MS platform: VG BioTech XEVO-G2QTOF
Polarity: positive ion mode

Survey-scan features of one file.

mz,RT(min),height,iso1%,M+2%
354.192,4.99,6.0e2,-,-
789.404,4.99,5.0e2,55,-
576.299,4.99,1.3e3,-,-
299.165,4.99,5.6e2,-,-
299.238,4.99,5.5e2,-,-
285.629,4.99,1.3e3,-,-
1247.557,4.99,1.1e3,69,-
122.027,4.99,7.4e2,-,-
635.297,4.99,5.7e2,-,-
443.312,4.99,5.5e2,-,-
636.293,4.99,9.8e2,-,-
219.172,4.99,8.5e2,-,-
577.299,4.99,5.8e2,-,-
294.635,4.99,1.3e3,43,-
464.205,4.99,6.2e2,-,-
345.243,5.00,1.8e3,-,-
280.638,5.00,1.1e3,-,-
1247.545,5.00,8.2e2,75,-
303.640,5.00,5.1e2,-,-
737.332,5.00,5.5e2,-,-
123.080,5.00,7.2e2,-,-
455.282,5.00,6.7e2,-,-
1467.732,5.00,1.4e3,-,-
309.222,5.00,9.2e2,-,-
424.295,5.00,8.6e2,-,-
235.169,5.00,6.5e2,-,-
756.332,5.01,7.5e2,-,-
457.218,5.01,6.5e2,-,-
324.198,5.01,6.1e2,-,-
549.218,5.01,5.9e2,24,-
170.092,5.01,5.1e2,-,-
825.427,5.01,1.0e3,-,-
645.360,5.01,7.3e2,-,-
1042.546,5.01,6.8e2,55,-
1406.664,5.01,1.2e3,74,47
340.212,5.01,5.5e2,22,-
457.226,5.01,6.5e2,-,-
783.375,5.01,1.5e3,45,-
405.280,5.01,1.2e3,-,-
251.182,5.01,7.3e2,-,-
365.146,5.01,5.6e2,-,-
567.235,5.02,1.5e3,-,-
1407.676,5.02,9.6e2,59,-
239.199,5.02,5.8e2,-,-
535.247,5.02,5.6e2,-,-
158.966,5.02,6.1e2,-,-
221.190,5.02,1.4e3,-,-
765.368,5.02,6.2e2,-,-
800.405,5.02,6.2e2,-,-
455.274,5.02,7.2e2,-,-
567.247,5.02,7.1e2,-,-
1029.489,5.02,5.4e2,-,-
421.274,5.02,1.7e3,-,-
705.353,5.02,9.8e2,-,-
1406.644,5.02,7.2e2,-,-
255.208,5.02,5.4e2,-,-
203.180,5.03,1.5e3,17,-
568.239,5.03,6.5e2,-,-
440.282,5.03,6.3e2,-,-
707.367,5.03,5.4e2,-,-
517.318,5.03,9.1e2,42,-
313.263,5.03,6.2e2,-,-
800.427,5.03,6.0e2,-,-
661.396,5.03,1.2e3,-,-
359.189,5.03,8.5e2,22,-
583.235,5.03,6.0e2,-,-
309.226,5.03,5.0e2,-,-
557.386,5.04,9.7e2,38,-
645.406,5.04,5.4e2,-,-
569.240,5.04,4.9e2,-,-
379.338,5.04,1.8e3,28,-
397.347,5.04,5.3e2,-,-
255.212,5.04,1.7e3,-,-
377.323,5.04,9.2e2,27,-
149.132,5.04,5.6e2,-,-
467.242,5.04,5.0e2,-,-
295.243,5.04,7.8e2,-,-
665.413,5.05,1.3e3,-,-
231.050,5.05,7.7e2,-,-
187.062,5.05,5.3e2,-,-
395.332,5.05,1.7e3,27,-
643.387,5.05,7.0e2,-,-
823.458,5.05,6.5e2,-,-
609.296,5.05,5.5e2,-,-
455.267,5.05,8.0e2,-,-
583.223,5.05,1.2e3,-,-
295.241,5.05,7.7e2,-,-
590.291,5.05,5.0e2,-,-
534.227,5.06,1.8e3,47,12
551.234,5.06,1.2e3,-,-
823.450,5.06,7.0e2,-,-
549.219,5.06,5.7e2,-,-
442.310,5.06,5.5e2,-,-
453.263,5.06,6.7e2,-,-
594.308,5.06,5.3e2,-,-
519.258,5.06,5.0e2,-,-
592.296,5.06,1.8e3,-,-
424.293,5.06,7.3e2,-,-
359.191,5.06,5.6e2,-,-
459.312,5.07,1.5e3,35,-
